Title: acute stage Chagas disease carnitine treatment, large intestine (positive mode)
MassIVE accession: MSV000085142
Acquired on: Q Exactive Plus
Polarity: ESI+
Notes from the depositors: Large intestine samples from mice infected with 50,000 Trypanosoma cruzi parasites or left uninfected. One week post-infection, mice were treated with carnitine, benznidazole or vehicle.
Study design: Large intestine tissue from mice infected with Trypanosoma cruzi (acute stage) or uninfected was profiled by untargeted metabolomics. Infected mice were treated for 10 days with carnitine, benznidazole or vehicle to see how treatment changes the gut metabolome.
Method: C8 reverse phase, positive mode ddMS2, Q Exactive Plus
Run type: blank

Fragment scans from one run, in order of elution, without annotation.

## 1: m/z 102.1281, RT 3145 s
<peaks>
56.965|100
61.008|6
70.013|38
79.018|45
88.024|9
102.128|16
</peaks>

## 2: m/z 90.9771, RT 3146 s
<peaks>
65.039|12
73.085|100
</peaks>

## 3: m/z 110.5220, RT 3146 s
<peaks>
56.965|5
60.045|3
69.045|4
72.938|3
77.999|27
78.999|14
79.018|4
83.061|3
87.004|53
88.005|100
96.009|2
97.010|21
</peaks>

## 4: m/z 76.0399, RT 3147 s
<peaks>
58.029|18
58.066|99
59.037|100
76.040|95
</peaks>

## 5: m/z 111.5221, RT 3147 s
<peaks>
56.965|8
68.008|3
69.045|5
70.066|4
78.999|13
79.018|4
79.997|6
88.005|100
89.002|61
95.024|12
97.010|21
98.007|11
</peaks>

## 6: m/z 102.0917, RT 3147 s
<peaks>
56.965|100
61.008|8
70.013|44
79.018|51
88.024|8
102.091|8
</peaks>

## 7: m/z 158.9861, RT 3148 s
<peaks>
56.965|10
58.961|36
64.978|4
72.081|4
76.933|56
90.977|40
94.944|10
97.992|45
106.041|5
115.047|9
116.002|32
117.960|100
117.997|9
134.012|12
135.970|11
136.008|11
139.018|8
158.986|10
</peaks>

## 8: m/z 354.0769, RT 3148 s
<peaks>
62.982|16
64.978|3
72.081|2
104.008|12
104.992|26
132.987|89
144.039|3
146.019|7
172.035|4
188.029|2
216.024|14
226.068|10
244.079|44
244.102|2
336.065|25
354.076|100
</peaks>

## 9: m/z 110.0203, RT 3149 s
<peaks>
68.994|2
69.045|9
72.938|4
77.999|54
87.004|100
90.948|2
96.010|5
110.020|3
</peaks>

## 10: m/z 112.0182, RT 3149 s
<peaks>
69.045|7
70.066|4
79.997|12
84.081|2
88.004|7
89.002|100
94.040|3
95.024|23
95.061|2
98.007|21
100.014|2
101.011|3
112.018|7
</peaks>

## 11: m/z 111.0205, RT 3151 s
<peaks>
56.965|6
60.045|4
78.999|18
79.018|5
83.061|2
88.005|100
97.010|21
111.020|3
</peaks>

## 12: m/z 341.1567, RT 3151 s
<peaks>
62.982|2
64.978|3
140.025|1
210.077|1
213.073|13
237.110|11
299.108|6
341.156|100
</peaks>

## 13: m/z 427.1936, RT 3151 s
<peaks>
64.978|5
67.985|2
77.957|2
104.125|2
115.907|3
195.062|3
213.074|12
237.109|5
299.108|5
323.146|12
374.417|3
384.984|2
427.192|100
</peaks>

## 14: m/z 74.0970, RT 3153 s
<peaks>
56.050|40
57.034|16
57.045|4
57.070|1
70.066|1
74.097|100
</peaks>

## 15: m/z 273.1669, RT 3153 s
<peaks>
56.965|3
58.961|4
62.896|2
62.921|3
62.982|5
64.978|5
74.942|2
81.070|3
114.947|3
121.931|2
124.087|3
249.111|3
273.167|100
</peaks>

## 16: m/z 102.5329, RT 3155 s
<peaks>
56.965|100
59.061|9
61.008|7
70.013|27
74.097|4
79.018|38
88.023|4
</peaks>

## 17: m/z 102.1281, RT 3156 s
<peaks>
56.965|100
60.081|2
61.008|10
70.013|47
74.097|4
79.018|51
88.023|9
102.128|19
</peaks>

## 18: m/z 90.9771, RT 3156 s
<peaks>
65.039|21
70.963|32
73.085|100
</peaks>

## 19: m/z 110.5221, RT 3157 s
<peaks>
56.965|5
60.045|3
69.045|6
72.938|3
77.999|31
78.999|14
79.018|4
83.061|3
87.004|57
88.005|100
90.948|2
96.009|2
97.010|21
99.014|3
</peaks>

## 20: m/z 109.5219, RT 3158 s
<peaks>
69.045|6
72.938|4
77.999|55
82.065|2
86.007|4
87.004|100
90.948|3
92.050|2
96.010|5
98.014|2
</peaks>

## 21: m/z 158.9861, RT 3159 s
<peaks>
56.965|11
58.961|36
64.978|4
72.081|5
76.928|8
76.933|54
90.977|38
94.944|14
97.992|45
115.047|12
116.002|30
117.960|100
117.997|9
134.012|10
135.970|13
136.008|10
139.018|10
158.986|12
</peaks>

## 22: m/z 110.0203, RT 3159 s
<peaks>
68.994|2
69.045|6
72.938|4
77.999|54
87.004|100
90.948|3
96.010|3
110.020|4
</peaks>

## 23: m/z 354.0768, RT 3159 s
<peaks>
62.982|15
64.978|2
72.081|3
104.009|8
104.992|22
132.987|87
143.031|2
146.019|9
172.035|3
188.029|2
206.040|3
216.024|16
226.068|11
231.143|3
244.078|36
336.066|26
354.076|100
</peaks>

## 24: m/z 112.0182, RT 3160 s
<peaks>
56.965|3
69.045|8
70.066|5
79.997|12
84.081|2
88.005|6
89.002|100
94.040|3
95.024|24
95.061|2
98.008|26
101.011|2
112.018|7
</peaks>

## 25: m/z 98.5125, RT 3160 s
<peaks>
54.034|2
55.055|2
56.050|19
56.965|100
57.045|13
58.029|6
58.066|5
70.066|13
71.061|7
80.050|2
81.045|13
81.070|2
82.065|10
</peaks>

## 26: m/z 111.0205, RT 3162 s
<peaks>
56.965|5
60.045|4
78.999|15
79.018|5
83.061|3
88.005|100
97.010|21
111.020|4
</peaks>

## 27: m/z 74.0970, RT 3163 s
<peaks>
56.050|41
57.034|16
57.045|4
57.071|1
74.097|100
</peaks>

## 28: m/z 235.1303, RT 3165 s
<peaks>
56.965|26
57.070|8
58.961|16
64.978|17
81.070|5
90.977|15
98.976|4
99.987|6
110.975|3
170.924|5
171.033|19
189.044|8
193.928|4
211.952|4
235.129|100
</peaks>

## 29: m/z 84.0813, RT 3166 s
<peaks>
55.055|2
56.050|23
57.053|2
67.055|2
82.066|1
84.081|100
</peaks>

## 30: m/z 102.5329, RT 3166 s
<peaks>
56.965|100
58.066|2
59.061|11
60.081|2
61.008|3
70.013|38
79.018|39
88.023|6
</peaks>

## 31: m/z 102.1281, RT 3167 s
<peaks>
56.965|100
58.066|3
60.081|4
61.008|6
70.013|34
79.018|50
88.023|7
102.128|17
</peaks>

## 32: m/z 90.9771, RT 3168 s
<peaks>
60.015|12
65.039|21
73.085|100
88.118|12
</peaks>

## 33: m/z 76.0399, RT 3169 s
<peaks>
58.029|13
58.066|100
59.037|82
76.040|91
</peaks>

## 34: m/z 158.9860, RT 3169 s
<peaks>
56.965|9
58.961|35
72.081|4
76.928|8
76.933|48
90.977|37
94.944|12
97.992|44
106.041|6
115.047|7
116.002|33
117.960|100
117.998|8
134.012|12
135.970|12
136.008|12
139.018|7
158.986|11
</peaks>

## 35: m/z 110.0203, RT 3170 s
<peaks>
68.994|2
69.045|7
72.937|4
77.999|52
87.004|100
90.948|3
96.010|4
110.020|5
</peaks>

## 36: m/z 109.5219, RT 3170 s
<peaks>
69.045|7
72.938|4
77.999|51
82.066|2
86.007|2
87.004|100
90.948|4
96.010|5
</peaks>

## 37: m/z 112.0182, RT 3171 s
<peaks>
56.965|2
69.045|6
70.066|3
79.997|14
84.081|2
88.005|6
89.002|100
94.040|3
95.024|20
98.008|23
112.018|5
</peaks>

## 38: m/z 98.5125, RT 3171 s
<peaks>
54.034|2
55.018|2
55.055|2
56.050|14
56.965|100
57.045|12
58.029|7
58.066|6
70.066|13
71.061|6
81.045|15
82.066|9
</peaks>

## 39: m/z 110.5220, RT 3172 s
<peaks>
56.965|6
60.045|4
69.045|5
72.938|3
77.999|26
78.999|14
79.018|5
83.061|3
87.004|52
88.005|100
90.948|2
96.010|2
97.010|18
99.014|3
</peaks>

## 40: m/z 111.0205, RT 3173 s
<peaks>
56.965|7
60.045|5
68.008|2
78.999|14
79.018|6
83.061|2
88.005|100
97.010|19
111.020|2
</peaks>

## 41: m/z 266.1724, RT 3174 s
<peaks>
56.965|11
66.096|2
86.096|3
134.033|3
225.042|3
243.054|5
243.089|5
266.172|100
</peaks>

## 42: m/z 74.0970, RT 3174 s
<peaks>
56.050|42
57.034|17
57.045|4
57.070|1
70.066|1
74.097|100
</peaks>

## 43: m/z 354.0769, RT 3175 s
<peaks>
62.982|14
64.978|2
72.081|2
104.009|8
104.993|24
132.987|84
144.040|2
146.019|10
172.035|8
206.040|2
216.024|15
226.069|12
230.140|2
231.123|2
244.079|42
336.066|20
354.076|100
</peaks>

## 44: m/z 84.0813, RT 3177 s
<peaks>
55.055|2
56.050|23
57.053|1
57.070|1
67.055|2
69.058|1
82.066|1
84.081|100
</peaks>

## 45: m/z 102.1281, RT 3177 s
<peaks>
56.965|100
58.066|2
61.008|7
70.013|40
74.097|4
79.018|54
88.023|10
102.128|17
</peaks>

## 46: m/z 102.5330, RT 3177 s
<peaks>
55.988|2
56.965|100
58.066|3
59.061|16
59.973|2
60.081|4
61.008|5
70.013|34
79.018|35
84.081|2
</peaks>

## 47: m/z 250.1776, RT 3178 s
<peaks>
56.965|25
129.047|4
134.032|61
136.062|39
141.027|5
164.921|6
170.978|4
227.095|8
232.083|32
250.181|100
</peaks>

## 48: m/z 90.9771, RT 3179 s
<peaks>
63.031|10
65.039|24
73.039|11
73.085|100
</peaks>

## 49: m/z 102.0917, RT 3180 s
<peaks>
56.965|100
58.066|2
60.081|2
61.008|8
70.013|49
79.018|53
88.023|5
102.092|6
</peaks>

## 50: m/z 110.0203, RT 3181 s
<peaks>
69.045|7
72.938|4
77.999|51
87.004|100
90.948|3
96.010|4
110.020|5
</peaks>

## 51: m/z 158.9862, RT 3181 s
<peaks>
56.965|10
58.961|31
64.978|4
76.933|54
90.977|37
94.944|13
97.992|38
106.041|4
115.047|10
116.002|30
117.960|100
117.997|7
118.967|4
134.012|11
135.970|12
136.008|11
139.018|9
158.986|10
</peaks>

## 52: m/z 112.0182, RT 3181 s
<peaks>
56.965|3
69.045|7
70.066|4
79.997|12
84.081|2
88.005|5
89.002|100
94.040|3
95.024|23
95.061|3
98.007|24
101.011|2
112.018|4
</peaks>

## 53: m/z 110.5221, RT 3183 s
<peaks>
56.965|5
60.045|3
69.045|5
72.938|3
77.999|27
78.999|14
79.018|5
83.061|3
87.004|51
88.005|100
90.948|2
97.010|19
99.014|3
</peaks>

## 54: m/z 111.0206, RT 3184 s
<peaks>
56.965|7
60.045|5
78.999|15
79.018|4
83.061|2
88.005|100
97.010|23
111.020|5
</peaks>

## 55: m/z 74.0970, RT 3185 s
<peaks>
56.050|45
57.034|18
57.045|4
57.071|1
70.066|1
70.082|1
74.097|100
</peaks>

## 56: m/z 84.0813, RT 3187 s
<peaks>
55.055|2
56.050|25
57.054|1
67.055|2
82.066|1
84.081|100
</peaks>

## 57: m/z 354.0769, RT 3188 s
<peaks>
56.965|3
62.982|18
64.978|2
72.081|3
104.008|7
104.992|24
132.987|90
144.039|2
146.019|10
172.034|7
216.025|12
226.068|9
244.078|36
336.065|22
354.076|100
</peaks>

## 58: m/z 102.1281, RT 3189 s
<peaks>
56.965|100
61.008|9
70.013|44
74.097|4
79.018|49
88.024|6
102.128|16
</peaks>

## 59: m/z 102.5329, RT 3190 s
<peaks>
56.965|100
58.066|7
59.061|10
61.008|10
70.013|31
74.097|3
79.018|30
88.023|3
</peaks>

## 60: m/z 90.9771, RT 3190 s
<peaks>
57.086|10
70.880|11
73.085|100
78.094|10
</peaks>

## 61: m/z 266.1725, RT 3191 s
<peaks>
56.965|12
84.960|3
104.107|4
109.101|3
124.952|3
243.053|5
243.090|7
249.303|3
266.172|100
</peaks>

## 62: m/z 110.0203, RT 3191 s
<peaks>
69.045|6
72.938|4
77.999|57
87.004|100
90.948|3
96.010|3
110.020|4
</peaks>

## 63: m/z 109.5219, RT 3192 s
<peaks>
68.994|2
69.045|7
72.938|3
77.002|2
77.999|53
82.066|2
86.007|2
87.004|100
90.948|3
96.010|4
</peaks>

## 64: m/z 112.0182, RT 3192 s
<peaks>
69.045|8
70.066|5
79.997|11
84.081|3
88.005|7
89.002|100
94.040|3
95.024|21
95.061|2
98.008|20
101.012|3
112.018|5
</peaks>

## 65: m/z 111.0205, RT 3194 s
<peaks>
56.965|6
60.045|4
78.999|15
79.018|6
83.061|2
88.005|100
97.010|24
111.020|3
</peaks>

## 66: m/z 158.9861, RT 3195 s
<peaks>
56.965|10
58.961|37
72.081|7
76.933|57
90.977|40
94.944|14
97.992|48
106.041|7
115.047|13
116.002|38
117.960|100
117.998|6
118.967|4
134.013|12
135.970|12
136.008|13
139.018|6
158.986|10
</peaks>

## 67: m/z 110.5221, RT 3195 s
<peaks>
56.965|5
60.045|3
69.045|5
72.938|3
77.999|28
78.999|13
79.018|5
83.061|3
87.004|52
88.005|100
90.948|3
97.010|18
99.014|2
</peaks>

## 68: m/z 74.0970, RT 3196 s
<peaks>
56.050|44
57.034|16
57.045|4
57.070|1
70.066|1
74.097|100
</peaks>

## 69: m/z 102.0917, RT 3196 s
<peaks>
56.965|100
58.066|3
61.008|10
70.013|42
74.097|2
79.018|46
88.024|6
102.091|6
</peaks>

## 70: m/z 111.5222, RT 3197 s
<peaks>
56.965|7
57.935|3
60.045|5
69.045|4
70.066|4
77.013|2
78.999|11
79.018|4
79.997|8
88.005|100
89.002|53
95.024|12
97.010|23
98.007|10
</peaks>

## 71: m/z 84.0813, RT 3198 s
<peaks>
55.055|2
56.050|23
57.054|2
57.071|1
67.055|2
70.081|1
84.081|100
</peaks>

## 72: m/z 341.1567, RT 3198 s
<peaks>
56.965|1
57.070|1
62.982|1
64.978|5
71.902|1
212.098|1
213.073|11
237.108|12
299.110|7
341.156|100
</peaks>

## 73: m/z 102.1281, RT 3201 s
<peaks>
56.965|100
61.008|6
70.013|49
70.943|2
74.097|2
79.018|39
88.023|11
102.128|19
</peaks>

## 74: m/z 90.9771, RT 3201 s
<peaks>
65.039|17
73.085|100
</peaks>
